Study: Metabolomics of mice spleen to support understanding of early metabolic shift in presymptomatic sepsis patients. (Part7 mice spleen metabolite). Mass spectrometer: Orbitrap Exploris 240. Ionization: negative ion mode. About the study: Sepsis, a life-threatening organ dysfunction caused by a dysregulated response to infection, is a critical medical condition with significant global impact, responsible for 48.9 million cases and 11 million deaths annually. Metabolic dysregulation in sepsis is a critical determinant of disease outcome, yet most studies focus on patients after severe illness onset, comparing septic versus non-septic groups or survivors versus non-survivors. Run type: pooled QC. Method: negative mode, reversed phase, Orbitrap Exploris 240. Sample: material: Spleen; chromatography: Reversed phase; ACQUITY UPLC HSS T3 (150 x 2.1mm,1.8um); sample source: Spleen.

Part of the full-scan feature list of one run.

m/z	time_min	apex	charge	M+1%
399.114	5.57	8.9e4	-	-
253.968	5.57	8.3e4	-	-
308.007	5.57	8.2e4	-	-
143.952	5.57	8.1e4	-	-
374.049	5.57	7.6e4	-	-
294.030	5.57	7.5e4	-	-
381.155	5.57	6.8e4	-	-
433.071	5.57	6.7e4	-	-
315.168	5.57	5.9e4	-	-
280.041	5.57	5.7e4	-	-
676.188	5.59	4.6e5	-	-
265.004	5.59	3.9e5	-	-
501.080	5.59	3.8e5	1	46
244.130	5.59	3.5e5	-	-
796.264	5.59	2.2e5	-	-
388.199	5.59	2.1e5	-	-
496.055	5.59	1.6e5	-	-
332.146	5.59	1.2e5	-	-
388.040	5.59	1.1e5	-	-
472.077	5.59	1.1e5	-	-
312.951	5.59	1.1e5	-	-
455.933	5.59	1.1e5	-	-
377.989	5.59	9.6e4	-	-
322.980	5.59	9.1e4	-	-
371.241	5.59	9.0e4	-	-
420.035	5.59	7.9e4	-	-
254.976	5.59	7.5e4	-	-
245.097	5.59	6.9e4	-	-
367.960	5.59	6.7e4	-	-
504.083	5.59	6.5e4	-	-
421.927	5.59	6.3e4	-	-
326.992	5.59	5.8e4	-	-
441.045	5.59	5.6e4	-	-
361.105	5.60	3.4e5	-	-
302.136	5.60	2.3e5	-	-
542.061	5.60	2.0e5	-	-
337.008	5.60	1.7e5	-	-
347.037	5.60	1.5e5	-	-
359.194	5.60	1.4e5	-	-
372.985	5.60	1.2e5	-	-
354.999	5.60	9.0e4	-	-
339.005	5.60	8.1e4	-	-
374.981	5.60	6.4e4	-	-
349.037	5.60	5.6e4	-	-
288.937	5.60	5.6e4	-	-
553.293	5.61	2.7e5	2	63
371.977	5.61	2.2e5	-	-
544.293	5.61	2.1e5	1	30
322.154	5.61	1.7e5	-	-
298.965	5.61	1.5e5	-	-
373.974	5.61	1.3e5	-	-
376.981	5.61	1.2e5	-	-
600.373	5.61	9.1e4	-	-
466.242	5.61	7.2e4	-	-
346.029	5.61	7.2e4	-	-
845.438	5.61	7.2e4	-	-
258.146	5.62	4.0e5	1	12
137.899	5.62	2.0e5	-	-
127.870	5.62	1.3e5	-	-
143.935	5.62	9.2e4	-	-
452.192	5.62	8.9e4	-	-
349.173	5.62	7.8e4	-	-
134.988	5.62	6.6e4	-	-
163.941	5.62	6.1e4	-	-
328.827	5.62	5.4e4	-	-
160.842	5.63	3.9e5	-	-
126.881	5.63	2.5e5	-	-
215.869	5.63	2.3e5	-	-
125.873	5.63	2.3e5	-	-
170.871	5.63	2.1e5	-	-
316.151	5.63	2.0e5	1	10
155.874	5.63	1.8e5	-	-
217.866	5.63	1.6e5	-	-
157.872	5.63	1.3e5	-	-
182.897	5.63	9.1e4	-	-
197.902	5.63	9.0e4	-	-
809.380	5.63	8.2e4	-	-
639.177	5.63	8.1e4	-	-
465.121	5.63	7.4e4	-	-
300.042	5.63	6.4e4	-	-
123.902	5.63	5.9e4	-	-
346.047	5.64	4.0e5	-	-
162.839	5.64	3.6e5	-	-
336.018	5.64	2.7e5	-	-
766.350	5.64	1.8e5	-	-
325.990	5.64	1.5e5	-	-
164.836	5.64	1.3e5	-	-
346.209	5.64	1.2e5	-	-
187.861	5.64	1.1e5	-	-
301.049	5.64	9.9e4	-	-
291.021	5.64	8.7e4	-	-
338.015	5.64	7.9e4	-	-
327.986	5.64	7.3e4	-	-
153.900	5.64	6.6e4	-	-
780.922	5.64	6.5e4	2	79
443.214	5.64	5.6e4	-	-
381.163	5.65	3.4e5	-	-
318.167	5.65	2.6e5	-	-
274.141	5.65	2.3e5	-	-
442.032	5.65	1.9e5	-	-
432.003	5.65	1.6e5	-	-
332.183	5.65	1.3e5	-	-
520.299	5.65	1.2e5	-	-
364.173	5.65	9.7e4	-	-
402.150	5.65	9.7e4	-	-
421.974	5.65	9.4e4	-	-
691.332	5.65	9.1e4	-	-
189.858	5.65	7.5e4	-	-
314.136	5.65	6.6e4	-	-
339.838	5.65	6.2e4	-	-
288.157	5.66	1.7e5	1	11
317.126	5.67	3.2e5	-	-
344.183	5.67	2.7e5	-	-
609.337	5.67	2.2e5	-	-
424.058	5.67	2.0e5	-	-
393.128	5.67	1.5e5	-	-
396.127	5.67	1.3e5	-	-
414.029	5.67	1.3e5	-	-
379.060	5.67	1.1e5	-	-
302.172	5.67	9.5e4	-	-
379.175	5.67	6.2e4	-	-
405.008	5.67	6.0e4	-	-
497.262	5.68	3.1e5	-	-
317.045	5.68	2.2e5	-	-
307.016	5.68	1.8e5	-	-
272.162	5.68	1.7e5	-	-
399.273	5.68	1.4e5	-	-
285.107	5.68	1.3e5	-	-
292.130	5.68	1.2e5	-	-
342.992	5.68	1.1e5	-	-
319.045	5.68	1.0e5	-	-
271.039	5.68	9.5e4	-	-
380.230	5.68	8.8e4	-	-
586.151	5.68	8.4e4	-	-
218.117	5.68	8.0e4	-	-
220.129	5.68	7.7e4	-	-
385.032	5.68	6.1e4	-	-
341.984	5.70	3.1e5	-	-
488.158	5.70	3.0e5	-	-
524.135	5.70	2.7e5	-	-
399.225	5.70	2.2e5	-	-
308.005	5.70	1.9e5	-	-
343.981	5.70	1.8e5	-	-
303.120	5.70	1.1e5	-	-
436.134	5.70	1.0e5	-	-
329.183	5.70	9.9e4	-	-
360.178	5.70	8.2e4	-	-
681.346	5.70	7.1e4	-	-
590.285	5.70	7.0e4	-	-
243.116	5.70	6.9e4	-	-
514.213	5.70	6.8e4	-	-
322.141	5.70	6.4e4	-	-
312.042	5.70	5.9e4	-	-
742.425	5.70	5.5e4	-	-
349.152	5.71	1.4e5	-	-
274.859	5.71	6.2e4	-	-
494.790	5.71	5.9e4	-	-
336.859	5.72	3.0e5	-	-
239.903	5.72	1.9e5	-	-
256.955	5.72	1.1e5	-	-
326.830	5.72	1.1e5	-	-
349.868	5.72	8.1e4	-	-
92.920	5.72	7.7e4	-	-
338.859	5.72	6.9e4	-	-
163.929	5.72	6.2e4	-	-
430.181	5.73	2.6e5	-	-
207.931	5.73	2.1e5	-	-
127.870	5.73	1.4e5	-	-
373.209	5.73	1.0e5	-	-
193.877	5.73	7.8e4	-	-
346.162	5.73	7.8e4	-	-
320.023	5.73	7.7e4	-	-
595.183	5.73	6.4e4	-	-
330.052	5.73	6.3e4	-	-
330.167	5.73	5.6e4	-	-
344.183	5.74	3.8e5	1	13
102.949	5.74	3.7e5	-	-
358.123	5.74	3.2e5	1	14
136.910	5.74	3.1e5	-	-
389.053	5.74	2.8e5	1	17
379.024	5.74	1.9e5	-	-
227.894	5.74	1.9e5	-	-
338.183	5.74	1.6e5	-	-
368.995	5.74	1.2e5	-	-
344.055	5.74	1.1e5	-	-
452.176	5.74	1.1e5	-	-
896.998	5.74	9.6e4	2	108
432.160	5.74	9.0e4	-	-
370.992	5.74	8.2e4	-	-
375.171	5.74	7.9e4	-	-
374.160	5.74	7.8e4	-	-
131.035	5.74	7.4e4	-	-
207.837	5.74	6.5e4	-	-
229.874	5.75	1.8e5	-	-
128.878	5.75	1.7e5	-	-
172.868	5.75	1.4e5	-	-
219.845	5.75	9.1e4	-	-
238.858	5.75	7.2e4	-	-
483.222	5.75	6.6e4	-	-
904.516	5.76	4.4e5	2	87
